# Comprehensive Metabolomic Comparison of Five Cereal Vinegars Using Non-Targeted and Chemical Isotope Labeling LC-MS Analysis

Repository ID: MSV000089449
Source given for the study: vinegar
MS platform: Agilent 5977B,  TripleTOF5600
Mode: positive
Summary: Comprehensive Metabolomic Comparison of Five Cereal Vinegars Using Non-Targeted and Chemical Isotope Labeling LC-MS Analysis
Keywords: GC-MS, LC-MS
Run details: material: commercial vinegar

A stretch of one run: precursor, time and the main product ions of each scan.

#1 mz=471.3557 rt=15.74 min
m/z | rel. int.
---: | ---:
86.0968 | 6811
199.1790 | 8373
227.1745 | 9999
245.1792 | 4170
245.1974 | 1283
291.1077 | 1048
340.2678 | 2457
381.2657 | 1600
453.2167 | 2181
453.2581 | 1308

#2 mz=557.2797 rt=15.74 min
m/z | rel. int.
---: | ---:
144.0800 | 3413
145.0815 | 2229
171.0929 | 5351
172.0906 | 2092
182.0584 | 1349
229.1595 | 1805
328.1310 | 5434
329.1314 | 8544
442.2130 | 5781
557.2876 | 9999

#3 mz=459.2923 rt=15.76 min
m/z | rel. int.
---: | ---:
84.0817 | 696
86.0986 | 1407
195.0457 | 353
211.0211 | 1102
227.0795 | 762
344.1339 | 938
441.1689 | 1062
459.2883 | 9999

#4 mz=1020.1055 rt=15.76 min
m/z | rel. int.
---: | ---:
147.0974 | 1271
335.1586 | 1705
452.2045 | 1981
995.5580 | 1470
1011.5308 | 741
1011.5532 | 9999
1011.5925 | 8893
1011.6400 | 2223
1012.0927 | 1112
1012.1309 | 2223

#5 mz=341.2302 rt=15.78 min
m/z | rel. int.
---: | ---:
91.0527 | 1784
145.1039 | 809
152.0648 | 1324
192.0546 | 1302
220.0485 | 897
235.0758 | 1750
247.0504 | 1055
265.0616 | 2732
291.0721 | 3994
341.2293 | 9999

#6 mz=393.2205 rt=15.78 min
m/z | rel. int.
---: | ---:
121.0695 | 601
121.1009 | 728
135.1112 | 513
149.0181 | 1750
150.0201 | 473
229.0936 | 668
273.1421 | 547
273.1601 | 2005
340.2311 | 1017
393.2193 | 9999

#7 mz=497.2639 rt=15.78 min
m/z | rel. int.
---: | ---:
70.0684 | 637
86.1037 | 705
132.0995 | 874
144.0989 | 9999
147.0766 | 691
236.0785 | 876
257.1737 | 610
257.1914 | 3203
365.1469 | 1090
479.2988 | 832

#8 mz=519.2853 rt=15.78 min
m/z | rel. int.
---: | ---:
70.0666 | 4586
183.1491 | 5565
211.1421 | 5971
263.1380 | 9999
279.1633 | 5725
281.0617 | 6888
355.1500 | 5165
360.1804 | 3900
360.1989 | 5853
501.2286 | 4602

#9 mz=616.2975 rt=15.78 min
m/z | rel. int.
---: | ---:
70.0687 | 1492
120.0810 | 1953
183.1539 | 877
229.1522 | 9999
263.1465 | 2365
356.1595 | 1223
376.2215 | 2671
475.2076 | 1413
485.2034 | 2142
598.2997 | 1982

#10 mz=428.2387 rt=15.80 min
m/z | rel. int.
---: | ---:
86.0993 | 6117
174.0919 | 3069
184.1285 | 2254
194.1058 | 3086
197.1358 | 2487
204.1225 | 5538
212.1287 | 5161
244.0968 | 9999
248.1320 | 3139
251.1386 | 2807

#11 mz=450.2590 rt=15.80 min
m/z | rel. int.
---: | ---:
170.0959 | 3494
219.1017 | 4627
246.1307 | 1401
252.1214 | 3544
252.1281 | 2128
266.0700 | 2185
272.1226 | 1473
351.1784 | 9999
351.1938 | 7531
378.1995 | 3039

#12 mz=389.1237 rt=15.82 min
m/z | rel. int.
---: | ---:
129.0676 | 2849
149.0604 | 3049
161.0579 | 4360
163.0358 | 2822
207.0277 | 2671
268.0028 | 6479
311.0784 | 3930
328.0968 | 2018
356.0594 | 4004
371.1181 | 9999

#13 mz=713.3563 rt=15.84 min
m/z | rel. int.
---: | ---:
70.0669 | 1472
217.1332 | 3925
229.1535 | 3315
230.1596 | 1882
245.1131 | 9999
360.1922 | 2724
474.2699 | 1603
485.2209 | 1825
489.2337 | 4643
713.3621 | 8153

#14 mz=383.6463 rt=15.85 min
m/z | rel. int.
---: | ---:
70.0708 | 2126
154.9916 | 2330
220.9970 | 5167
245.1119 | 1884
245.1291 | 2930
266.0215 | 9999
269.0341 | 2412
271.0749 | 3520
293.0238 | 2288
294.0197 | 5959

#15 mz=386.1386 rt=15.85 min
m/z | rel. int.
---: | ---:
121.0658 | 1554
152.0622 | 523
165.0678 | 3740
191.0759 | 1627
192.0744 | 1566
202.0773 | 1071
220.0744 | 9999
248.0739 | 2595
266.0830 | 7734
386.1350 | 2776

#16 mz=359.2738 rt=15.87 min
m/z | rel. int.
---: | ---:
72.0764 | 8967
115.0526 | 6295
148.1165 | 9999
169.0143 | 7631
244.1024 | 7337
253.1566 | 7471
266.0712 | 7657
274.1424 | 7775
341.2001 | 8673
359.2689 | 8900

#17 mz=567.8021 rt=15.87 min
m/z | rel. int.
---: | ---:
70.0668 | 3081
209.0972 | 2036
226.1202 | 2383
263.1344 | 4555
263.1477 | 1999
264.1385 | 2717
354.1828 | 4638
360.1882 | 9999
361.2035 | 3847
536.3290 | 2038

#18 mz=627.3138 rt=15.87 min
m/z | rel. int.
---: | ---:
194.1179 | 769
291.1700 | 2856
388.2228 | 9999

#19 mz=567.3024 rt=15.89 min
m/z | rel. int.
---: | ---:
70.0675 | 2486
86.0988 | 1778
226.1150 | 3462
243.1513 | 1919
263.1397 | 6259
280.1652 | 2289
354.1728 | 3610
360.1927 | 9999
393.2487 | 4311
421.2392 | 2805

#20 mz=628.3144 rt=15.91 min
m/z | rel. int.
---: | ---:
70.0682 | 972
194.1210 | 742
195.1184 | 745
291.1682 | 3230
292.1703 | 1650
360.1942 | 2529
388.2213 | 5688
389.2275 | 9999
497.1786 | 594
513.2829 | 604

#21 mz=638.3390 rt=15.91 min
m/z | rel. int.
---: | ---:
189.0760 | 495
229.1642 | 545
236.1839 | 554
263.1356 | 657
309.1538 | 1267
354.1689 | 508
360.1859 | 1025
450.2606 | 573
506.1809 | 810
638.3443 | 9999

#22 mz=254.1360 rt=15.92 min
m/z | rel. int.
---: | ---:
69.0384 | 413
80.0550 | 668
94.0661 | 724
118.0676 | 1622
136.0739 | 9999
164.0682 | 637
208.1397 | 1435

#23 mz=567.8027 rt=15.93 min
m/z | rel. int.
---: | ---:
86.0993 | 6694
263.1392 | 8193
264.1299 | 5864
280.1725 | 4025
354.1790 | 7695
360.1882 | 9999
360.2037 | 6845
361.1855 | 5483
361.2082 | 7773
394.2542 | 8598

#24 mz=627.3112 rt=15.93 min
m/z | rel. int.
---: | ---:
70.0654 | 795
194.1157 | 1029
195.1120 | 529
291.1714 | 2805
388.2224 | 9999
424.1817 | 809
425.1611 | 578
425.1810 | 1180
627.3115 | 737

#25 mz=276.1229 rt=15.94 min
m/z | rel. int.
---: | ---:
148.9104 | 764
176.0611 | 2490
193.0833 | 9999
208.1126 | 3611
209.1191 | 5427
217.0849 | 3686
219.1038 | 1853
230.1028 | 5220
240.1915 | 3877
246.1221 | 8831

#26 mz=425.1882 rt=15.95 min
m/z | rel. int.
---: | ---:
105.0690 | 511
120.0834 | 410
187.0459 | 341
407.2692 | 503
425.1881 | 9999

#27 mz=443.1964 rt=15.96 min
m/z | rel. int.
---: | ---:
99.0110 | 1303
129.0588 | 744
167.0396 | 1270
223.0629 | 6848
241.0751 | 6867
241.0946 | 1526
259.0863 | 4481
261.1133 | 1059
383.1543 | 3847
443.1952 | 9999

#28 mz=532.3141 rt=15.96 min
m/z | rel. int.
---: | ---:
70.0684 | 2915
155.0763 | 1487
183.0663 | 9999
194.1250 | 2218
197.1308 | 1676
254.1473 | 1427
263.1339 | 6938
291.1692 | 6928
448.2695 | 6108
486.2201 | 1755

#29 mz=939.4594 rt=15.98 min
m/z | rel. int.
---: | ---:
245.1161 | 2253
338.1270 | 2258
451.2213 | 2605
466.1927 | 4790
473.2699 | 1979
667.3342 | 2350
683.3207 | 3281
695.3361 | 7865
710.3144 | 2417
711.3159 | 9999

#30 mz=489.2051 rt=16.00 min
m/z | rel. int.
---: | ---:
70.0669 | 2306
86.0966 | 2478
199.1805 | 2120
227.1753 | 1887
263.1411 | 7704
264.1440 | 9999
265.1313 | 2717
265.1466 | 5151
424.6665 | 2236
489.1989 | 4799
